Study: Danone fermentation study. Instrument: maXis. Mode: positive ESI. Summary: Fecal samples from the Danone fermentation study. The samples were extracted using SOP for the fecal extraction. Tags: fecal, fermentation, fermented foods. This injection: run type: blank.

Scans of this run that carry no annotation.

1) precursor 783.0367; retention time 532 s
MAIN PEAKS (above 20% of base peak): 87.043,762.515,763.025,780.566,783.035 | OTHER PEAKS (below 20%): 145.084,184.079,203.130,229.143,233.166,258.160,287.184,316.202,337.107,415.228,681.464,761.864,763.510,775.531,779.040,779.498,781.078

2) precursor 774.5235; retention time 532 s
MAIN PEAKS (above 20% of base peak): 87.044,200.122,203.127,229.141,233.175 | OTHER PEAKS (below 20%): 157.117,184.071,186.127,255.160,258.166,261.166,287.194,310.025,337.106,345.227,371.236,396.276,399.246,475.291,591.375,771.015,771.515

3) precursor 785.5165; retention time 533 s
MAIN PEAKS (above 20% of base peak): 783.036,783.540,785.513 | OTHER PEAKS (below 20%): 81.030,87.043,145.094,175.128,200.121,203.124,258.169,261.174,287.185,316.704,337.104,338.113,733.482,741.475,762.508,763.013,763.509,783.194,783.410

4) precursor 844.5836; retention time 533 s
MAIN PEAKS (above 20% of base peak): 842.607,844.585 | OTHER PEAKS (below 20%): 87.043,115.074,130.093,215.141,233.170,244.164,273.190,284.814,302.717,337.107,365.135,564.403,793.516,807.996,840.885,841.284,841.581,841.900,842.110,842.239

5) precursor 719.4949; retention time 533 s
MAIN PEAKS (above 20% of base peak): 717.013,719.497 | OTHER PEAKS (below 20%): 87.043,100.946,101.082,108.088,115.077,117.089,157.121,166.126,175.129,195.146,206.133,223.087,233.174,235.155,293.677,337.111,356.081,487.325,717.516,717.810

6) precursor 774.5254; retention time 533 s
MAIN PEAKS (above 20% of base peak): 81.031,87.044,258.163 | OTHER PEAKS (below 20%): 101.099,115.074,117.092,157.120,175.135,186.124,203.130,229.142,256.179,261.174,291.210,317.211,337.100,345.231,365.123,467.313,583.890,632.412,745.537

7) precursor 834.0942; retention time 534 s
MAIN PEAKS (above 20% of base peak): 117.091,175.131,186.121,215.145,233.174,244.168,302.210 | OTHER PEAKS (below 20%): 87.044,101.095,135.102,140.961,175.091,255.153,313.200,337.104,349.267,360.744,371.242,429.276,621.411,650.526,717.842

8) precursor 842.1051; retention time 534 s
MAIN PEAKS (above 20% of base peak): 117.089,175.134,233.175,337.102,365.132,842.109 | OTHER PEAKS (below 20%): 87.045,215.140,234.192,244.159,292.699,302.697,303.206,311.213,313.195,389.255,496.318,558.396,677.451,836.729,839.590,840.345

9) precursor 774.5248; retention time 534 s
MAIN PEAKS (above 20% of base peak): 87.044,337.109 | OTHER PEAKS (below 20%): 88.046,99.075,101.095,115.072,117.090,160.109,175.132,186.125,200.126,203.128,229.143,287.685,299.311,316.214,584.391,690.489,771.016,771.531,772.041,772.861

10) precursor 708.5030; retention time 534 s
MAIN PEAKS (above 20% of base peak): 365.134,366.140 | OTHER PEAKS (below 20%): 99.078,101.078,117.091,157.122,177.117,193.110,206.141,215.161,233.172,233.224,235.161,264.185,293.699,367.140,704.977,705.443,705.486,705.971,706.149,706.467

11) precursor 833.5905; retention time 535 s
MAIN PEAKS (above 20% of base peak): 117.091,175.133,186.121,215.147,233.171,244.168,337.108 | OTHER PEAKS (below 20%): 81.031,87.043,101.095,115.074,118.094,135.104,160.141,234.175,255.152,350.255,371.236,487.323,777.560,830.546,833.583

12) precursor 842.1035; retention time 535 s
MAIN PEAKS (above 20% of base peak): 117.090,175.134,337.105,842.109 | OTHER PEAKS (below 20%): 81.033,115.072,244.171,302.207,313.202,331.215,365.138,405.286,484.483,487.327,516.863,621.942,721.039,735.486,756.495,798.934,834.111,840.258

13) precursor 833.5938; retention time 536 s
MAIN PEAKS (above 20% of base peak): 117.091,175.133,176.137,186.123,215.145,233.173,244.164,273.184,331.226,337.102 | OTHER PEAKS (below 20%): 99.078,101.093,115.078,118.092,157.101,159.151,234.174,313.204,349.262,505.322,679.458,733.961

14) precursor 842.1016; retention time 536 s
MAIN PEAKS (above 20% of base peak): 117.089,175.134,233.175,337.103,839.235,842.106 | OTHER PEAKS (below 20%): 81.031,87.042,131.032,273.192,302.709,313.195,365.130,447.286,679.454,757.541,803.338,809.823,833.602,839.535,839.909,840.123

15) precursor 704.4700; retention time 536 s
MAIN PEAKS (above 20% of base peak): 157.121,365.136,702.494,704.467 | OTHER PEAKS (below 20%): 87.042,99.085,117.096,160.143,173.132,175.131,255.157,284.699,284.820,302.826,337.086,355.075,366.064,366.143,371.012,701.676,701.984,702.830

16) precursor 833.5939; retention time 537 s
MAIN PEAKS (above 20% of base peak): 117.090,175.134,176.138,233.176,244.163 | OTHER PEAKS (below 20%): 87.043,115.075,177.119,186.126,215.143,234.178,258.166,273.182,291.215,302.210,302.703,331.223,338.115,349.251,447.290,465.336,831.561

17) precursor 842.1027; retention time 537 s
MAIN PEAKS (above 20% of base peak): 117.090,175.132,337.102,365.133,756.504,839.260,839.911,842.111 | OTHER PEAKS (below 20%): 99.080,233.178,255.157,273.188,375.884,505.340,677.438,737.497,738.494,756.993,833.612,839.621,839.985,840.133

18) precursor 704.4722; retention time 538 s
MAIN PEAKS (above 20% of base peak): 365.134,701.991,704.471 | OTHER PEAKS (below 20%): 108.083,117.091,157.120,177.115,204.153,206.140,235.159,285.246,304.220,337.094,351.250,366.147,371.239,527.356,585.529,653.036,701.494,702.489,702.807

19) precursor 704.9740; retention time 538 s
MAIN PEAKS (above 20% of base peak): 365.135,701.993,702.493,703.000,704.973 | OTHER PEAKS (below 20%): 81.030,87.041,99.081,101.074,101.098,115.075,118.092,157.118,175.134,177.115,206.137,235.156,326.797,331.247,337.111,365.083,366.141

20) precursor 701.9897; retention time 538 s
MAIN PEAKS (above 20% of base peak): 99.080,103.075,175.135,206.140,215.161,235.169,337.098,365.135,681.484,698.455,698.961,699.459,699.968,701.997 | OTHER PEAKS (below 20%): 117.089,213.117,251.090,273.183,293.194,438.300,604.009,652.452

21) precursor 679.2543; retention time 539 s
MAIN PEAKS (above 20% of base peak): 337.103,365.136,677.410 | OTHER PEAKS (below 20%): 88.048,108.084,117.089,147.912,157.123,175.135,195.968,292.225,312.170,338.105,339.108,365.075,366.137,367.141,369.158,585.432,632.409,675.448,677.457

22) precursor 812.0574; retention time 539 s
MAIN PEAKS (above 20% of base peak): 81.031,87.043,115.079,117.090,157.119,175.135,203.129,248.162,313.205,337.115,389.254,438.784,554.369,588.540,612.403,679.454,763.522,791.543,792.021,792.555,809.037,809.583

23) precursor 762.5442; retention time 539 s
MAIN PEAKS (above 20% of base peak): 87.044,101.067,117.092,121.107,137.103,175.134,186.123,305.857,399.364,403.282,447.293,496.847,621.423,679.456,683.870,707.468,744.347,751.213,760.542,760.630,760.888,762.542

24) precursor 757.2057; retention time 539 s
MAIN PEAKS (above 20% of base peak): 81.031,87.044,99.082,115.071,175.130,233.169,287.183,305.872,337.105,363.914,371.241,389.253,447.293,467.301,496.826,563.347,563.372,641.437,737.516,754.191,754.513,755.309

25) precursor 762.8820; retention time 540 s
MAIN PEAKS (above 20% of base peak): 87.045,101.071,101.092,115.074,117.088,203.127,215.146,258.164,358.250,389.245,447.282,525.347,525.857,572.926,670.966,675.469,704.971,758.973,760.218,760.539,761.007,762.874

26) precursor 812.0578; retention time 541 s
MAIN PEAKS (above 20% of base peak): 87.042,99.079,117.090,145.084,438.292,791.535,792.031,809.578,812.057 | OTHER PEAKS (below 20%): 81.031,157.118,203.131,287.184,291.214,306.214,313.741,337.115,389.251,496.829,517.354,587.532,792.536

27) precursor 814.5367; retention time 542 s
MAIN PEAKS (above 20% of base peak): 812.058,812.562,814.535 | OTHER PEAKS (below 20%): 87.044,101.095,117.089,175.130,203.127,229.147,273.181,291.208,337.102,603.409,763.489,764.526,791.530,792.026,792.547,811.092,812.473,812.708,812.891

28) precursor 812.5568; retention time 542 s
MAIN PEAKS (above 20% of base peak): 87.044,791.533,792.042,812.556 | OTHER PEAKS (below 20%): 99.080,115.078,117.088,176.147,193.168,195.157,203.128,258.174,267.184,337.102,438.291,467.305,496.331,762.516,765.507,792.555,809.583,810.077

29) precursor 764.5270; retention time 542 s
MAIN PEAKS (above 20% of base peak): 762.533,764.529 | OTHER PEAKS (below 20%): 87.044,101.070,175.131,215.145,291.219,337.109,389.251,447.295,457.230,467.321,496.321,554.376,612.415,621.418,737.498,738.520,761.863,762.195,762.868,762.939

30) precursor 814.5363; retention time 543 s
MAIN PEAKS (above 20% of base peak): 812.061,812.558,814.536 | OTHER PEAKS (below 20%): 87.044,101.096,117.089,145.087,159.140,200.118,203.130,258.165,296.188,337.102,365.134,583.391,763.513,764.189,764.521,769.030,791.529,792.045,793.029

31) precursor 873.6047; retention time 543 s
MAIN PEAKS (above 20% of base peak): 593.276,594.275,871.577,871.618,873.601 | OTHER PEAKS (below 20%): 87.043,157.125,175.127,233.175,291.223,313.208,337.101,338.120,460.220,461.219,520.253,533.256,534.254,592.266,870.585,871.125,871.480

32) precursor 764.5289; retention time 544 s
MAIN PEAKS (above 20% of base peak): 764.525 | OTHER PEAKS (below 20%): 87.043,115.077,215.144,233.176,325.219,345.229,351.238,380.245,390.254,447.303,467.306,503.316,563.384,583.394,621.420,737.505,757.206,761.849,762.178,762.537,762.875

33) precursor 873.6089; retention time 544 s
MAIN PEAKS (above 20% of base peak): 593.279,871.124,871.574,873.600 | OTHER PEAKS (below 20%): 81.030,117.088,175.131,176.129,233.169,273.187,325.221,389.257,460.221,462.235,533.255,592.258,593.222,594.277,863.117,870.139,870.563,870.611

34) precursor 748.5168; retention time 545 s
MAIN PEAKS (above 20% of base peak): 157.122,744.846,745.184,745.851,748.510 | OTHER PEAKS (below 20%): 87.044,99.079,100.083,108.087,115.074,117.090,175.133,186.127,215.151,233.174,485.347,563.374,679.467,745.511,746.030,746.181,746.536

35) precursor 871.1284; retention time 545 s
MAIN PEAKS (above 20% of base peak): 117.090,175.134,337.104,533.259,534.258,592.273,593.269,594.274,871.125 | OTHER PEAKS (below 20%): 99.081,186.118,228.817,233.177,244.169,273.694,325.213,459.234,621.412,661.462,764.870,867.588,868.744

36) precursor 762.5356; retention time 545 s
MAIN PEAKS (above 20% of base peak): 87.043,115.073,157.121,184.072,215.145,233.186,243.160,267.178,317.893,383.370,409.265,438.296,447.297,496.830,505.337,525.337,737.499,758.538,760.536,760.642,760.872,762.544

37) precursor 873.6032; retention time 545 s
MAIN PEAKS (above 20% of base peak): 871.572,871.630,873.601 | OTHER PEAKS (below 20%): 101.069,101.096,117.090,175.138,233.178,313.201,325.223,337.110,459.216,533.258,534.255,592.264,593.277,594.276,737.501,870.506,870.619,871.130,871.941

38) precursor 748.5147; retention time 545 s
MAIN PEAKS (above 20% of base peak): 117.090,157.123,175.132,745.183,745.510,748.516 | OTHER PEAKS (below 20%): 87.044,99.078,108.088,115.072,137.106,166.128,186.126,195.148,233.173,235.154,244.166,447.295,744.839,745.844,746.046,746.547

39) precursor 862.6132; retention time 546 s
MAIN PEAKS (above 20% of base peak): 99.080,115.077,117.090,175.132,215.145,244.167,273.188,292.222 | OTHER PEAKS (below 20%): 87.044,100.083,157.103,186.125,190.900,195.148,217.185,233.177,291.214,337.105,349.258,389.270,505.334,795.554

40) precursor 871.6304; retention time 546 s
MAIN PEAKS (above 20% of base peak): 117.090,175.137,460.224,533.250,592.267,593.278 | OTHER PEAKS (below 20%): 81.030,99.079,115.076,215.149,302.206,337.101,338.105,365.135,389.269,459.219,534.260,563.375,594.279,868.625,868.663,870.114

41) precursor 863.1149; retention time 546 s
MAIN PEAKS (above 20% of base peak): 117.091,175.134,186.125,233.177 | OTHER PEAKS (below 20%): 81.030,99.079,115.080,215.146,244.165,273.183,291.210,302.219,302.701,313.193,365.135,390.250,429.269,466.364,487.321,795.557,802.894,860.597

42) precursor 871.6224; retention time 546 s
MAIN PEAKS (above 20% of base peak): 117.090,175.131,186.125,365.138,460.232,533.255,534.254,592.268,593.269,594.282,595.273 | OTHER PEAKS (below 20%): 99.080,233.172,291.213,337.100,363.886,459.227,505.217,610.426,641.440,853.594,869.145

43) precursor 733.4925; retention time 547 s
MAIN PEAKS (above 20% of base peak): 731.014,731.517,733.493 | OTHER PEAKS (below 20%): 81.032,87.045,99.080,101.069,157.121,175.131,177.121,186.123,206.132,233.174,235.159,264.185,291.216,337.102,356.943,362.141,563.373,710.477,710.978

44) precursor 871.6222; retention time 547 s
MAIN PEAKS (above 20% of base peak): 117.090,175.132,365.139,533.252,534.253,592.269,593.279,594.279 | OTHER PEAKS (below 20%): 101.069,186.123,215.145,234.183,244.160,337.102,363.909,384.127,389.258,447.288,525.342,621.416,853.574,868.650

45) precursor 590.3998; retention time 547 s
MAIN PEAKS (above 20% of base peak): 587.547,588.552,590.400 | OTHER PEAKS (below 20%): 81.034,85.100,99.081,117.092,118.097,175.138,186.124,215.092,215.138,215.159,247.824,273.194,310.309,390.249,465.271,467.309,554.377,582.676,587.449

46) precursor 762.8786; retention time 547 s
MAIN PEAKS (above 20% of base peak): 87.044,117.091,175.134,206.141,215.150,248.166,313.199,325.222,337.102,337.239,344.906,409.270,457.230,505.332,525.357,563.372,612.415,621.411,622.420,679.467,737.498,762.885

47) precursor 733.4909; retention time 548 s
MAIN PEAKS (above 20% of base peak): 157.121,733.490 | OTHER PEAKS (below 20%): 87.046,101.093,103.068,117.089,166.129,206.148,233.079,233.179,244.167,337.100,429.278,521.004,551.190,670.419,689.443,702.644,710.486,711.006,731.018,731.514

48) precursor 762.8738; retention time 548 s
MAIN PEAKS (above 20% of base peak): 87.041,117.092,175.134,186.134,305.878,324.244,325.215,337.106,438.286,447.291,496.337,525.349,525.854,612.406,737.506,761.225,762.874 | OTHER PEAKS (below 20%): 349.263,351.726,363.908,496.831,563.377

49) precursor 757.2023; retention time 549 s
MAIN PEAKS (above 20% of base peak): 87.043,99.080,101.095,115.075,117.089,157.120,175.136,186.127,233.172,389.250,409.266,438.289,447.285,467.311,496.327,505.339,525.354,563.379,621.425,679.455,737.499,754.024

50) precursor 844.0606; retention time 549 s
MAIN PEAKS (above 20% of base peak): 841.579,844.061 | OTHER PEAKS (below 20%): 81.029,87.043,180.925,203.134,233.185,337.105,338.103,365.146,762.991,764.077,820.559,821.047,834.596,840.882,841.083,841.239,841.659,841.916,842.081,842.243

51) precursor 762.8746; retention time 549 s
MAIN PEAKS (above 20% of base peak): 87.044,99.080,117.092,175.137,261.167,325.219,337.102,344.902,363.918,380.741,409.271,438.295,447.294,467.307,505.337,525.853,563.373,564.378,583.390,737.498,756.884,761.229

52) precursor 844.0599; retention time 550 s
MAIN PEAKS (above 20% of base peak): 841.076,841.587,844.059 | OTHER PEAKS (below 20%): 87.044,115.080,117.093,200.124,203.129,233.173,287.180,287.689,337.103,677.425,820.560,821.061,821.558,840.905,841.283,841.921,842.090,842.249,842.518

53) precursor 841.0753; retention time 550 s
MAIN PEAKS (above 20% of base peak): 87.043,99.080,117.094,337.107,820.554,821.060,838.590,839.259,841.085 | OTHER PEAKS (below 20%): 422.288,433.108,474.150,480.300,546.323,704.476,763.053,764.217,791.527,796.522,799.047,837.327,839.105

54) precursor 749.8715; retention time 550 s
MAIN PEAKS (above 20% of base peak): 87.043,99.079,101.095,108.087,115.074,117.090,137.108,157.120,166.127,175.134,215.143,233.175,244.169,253.847,291.219,337.243,375.937,563.377,621.419,679.457,738.507,747.489

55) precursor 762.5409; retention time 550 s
MAIN PEAKS (above 20% of base peak): 87.046,99.081,117.090,175.137,255.156,273.197,363.915,438.295,438.791,447.289,467.308,525.340,679.463,680.467,737.501,760.882,762.540 | OTHER PEAKS (below 20%): 365.139,383.255,421.959,467.807,554.375

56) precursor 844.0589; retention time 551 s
MAIN PEAKS (above 20% of base peak): 841.083,841.579,844.060 | OTHER PEAKS (below 20%): 87.043,117.089,186.116,203.125,261.164,337.107,338.109,417.244,475.281,533.334,820.555,821.055,821.554,840.901,841.239,841.484,841.930,842.079,842.250

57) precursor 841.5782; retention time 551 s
MAIN PEAKS (above 20% of base peak): 87.044,337.100,820.549,821.055,821.560,841.584 | OTHER PEAKS (below 20%): 175.132,200.120,203.129,338.110,365.133,399.235,466.809,533.336,677.429,791.536,792.022,792.531,838.592,839.108,839.244,839.576

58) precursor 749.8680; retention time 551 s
MAIN PEAKS (above 20% of base peak): 99.082,108.085,115.075,117.090,166.127,175.129,195.150,215.147,233.171,291.218,621.409,747.494 | OTHER PEAKS (below 20%): 81.031,87.045,101.098,137.104,157.122,159.138,204.154,244.169,447.290,505.332

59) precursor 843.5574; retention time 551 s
MAIN PEAKS (above 20% of base peak): 841.079,841.578,843.558 | OTHER PEAKS (below 20%): 87.044,115.074,175.130,203.126,337.105,338.104,365.138,563.402,791.535,792.040,820.554,821.063,821.539,840.113,840.263,841.234,841.910,841.965,842.037

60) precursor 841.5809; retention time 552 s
MAIN PEAKS (above 20% of base peak): 87.044,337.102,820.561,821.052,841.584 | OTHER PEAKS (below 20%): 87.026,115.074,117.094,186.123,233.178,284.694,287.181,315.209,359.203,365.147,399.235,670.484,705.461,763.005,821.553,838.607,839.597

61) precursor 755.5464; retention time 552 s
MAIN PEAKS (above 20% of base peak): 81.031,87.045,99.082,115.075,117.090,186.126,233.174,247.825,267.177,273.186,302.208,331.223,371.240,380.248,409.268,438.289,447.298,467.313,496.332,505.339,525.348,679.465

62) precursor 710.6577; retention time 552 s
MAIN PEAKS (above 20% of base peak): 365.137,366.143 | OTHER PEAKS (below 20%): 97.099,108.085,233.181,233.236,262.253,263.208,280.269,281.267,351.254,367.146,397.385,446.981,461.829,665.951,674.637,675.646,680.485,692.670,693.666,707.442

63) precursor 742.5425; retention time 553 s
MAIN PEAKS (above 20% of base peak): 87.042,99.079,108.086,115.075,117.090,137.105,166.127,175.132,233.174,291.220,306.280,307.285,715.513 | OTHER PEAKS (below 20%): 118.096,171.121,195.147,261.168,291.714,291.886,426.981,583.916,739.835
